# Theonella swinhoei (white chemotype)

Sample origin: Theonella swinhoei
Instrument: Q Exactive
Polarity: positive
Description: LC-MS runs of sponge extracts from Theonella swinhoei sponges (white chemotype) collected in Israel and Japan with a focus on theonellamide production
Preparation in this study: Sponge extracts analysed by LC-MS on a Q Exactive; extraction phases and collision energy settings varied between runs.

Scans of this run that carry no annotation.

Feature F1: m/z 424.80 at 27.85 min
<89.0603, 10000>
<90.0637, 510>
<103.0759, 360>
<133.0860, 3750>
<149.0234, 993>
<177.1123, 474>
<227.2005, 2478>
<228.2039, 542>

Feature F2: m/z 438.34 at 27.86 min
<99.1172, 421>
<117.0913, 566>
<133.0860, 10000>
<141.1639, 596>
<177.1121, 2302>
<185.1899, 551>
<227.2004, 5742>
<228.2040, 1348>
<229.2169, 474>
<283.1750, 546>

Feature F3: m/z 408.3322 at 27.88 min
<57.0707, 340>
<59.0500, 317>
<89.0604, 305>
<149.0234, 1019>
<227.2005, 10000>
<228.2039, 1595>

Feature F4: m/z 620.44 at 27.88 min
<133.0860, 10000>
<147.0806, 1955>
<165.0911, 3518>
<175.1328, 1282>
<177.1124, 2479>
<227.2003, 1478>
<233.1904, 6109>
<277.2161, 7932>
<278.2196, 1689>
<316.3206, 1382>

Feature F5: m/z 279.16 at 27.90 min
<118.9429, 1986>
<136.9532, 1473>
<149.0234, 7417>
<150.0267, 722>
<160.9895, 4907>
<177.0050, 518>
<179.0001, 10000>
<180.0026, 608>

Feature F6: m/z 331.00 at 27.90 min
<74.0607, 374>
<98.9846, 10000>
<122.0814, 1592>
<174.9921, 553>
<176.9891, 466>
<223.0635, 938>
<225.0427, 311>
<227.2003, 652>
<284.2944, 514>

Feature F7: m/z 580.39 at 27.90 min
<133.0860, 3196>
<135.0805, 7705>
<171.1380, 8921>
<173.0961, 2888>
<175.1329, 2181>
<209.1170, 1827>
<227.2004, 8750>
<265.1796, 9331>
<307.2629, 10000>
<308.2662, 2908>

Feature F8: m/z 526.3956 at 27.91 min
<89.0603, 1238>
<133.0860, 412>
<227.2005, 10000>
<228.2038, 2086>

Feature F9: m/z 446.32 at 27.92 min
<103.0757, 712>
<133.0860, 719>
<167.0556, 394>
<171.1379, 1149>
<227.2005, 3919>
<228.2038, 566>
<247.0266, 483>
<359.0281, 997>
<444.3009, 407>
<446.3163, 10000>

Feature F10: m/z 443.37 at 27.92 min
<117.0911, 671>
<133.0860, 10000>
<134.0893, 4136>
<141.1637, 701>
<177.1123, 1919>
<178.1157, 771>
<186.1934, 343>

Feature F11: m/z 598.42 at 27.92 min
<133.0858, 505>
<157.1223, 747>
<171.1379, 1691>
<172.1412, 309>
<175.1327, 1055>
<227.2003, 10000>
<228.2038, 1696>
<233.1752, 398>

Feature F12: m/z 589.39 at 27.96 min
<125.0001, 598>
<133.0860, 801>
<157.0857, 609>
<157.1222, 806>
<175.1326, 1034>
<227.2003, 2369>
<228.2042, 1733>
<229.2072, 1031>
<230.2088, 379>
<589.3922, 10000>
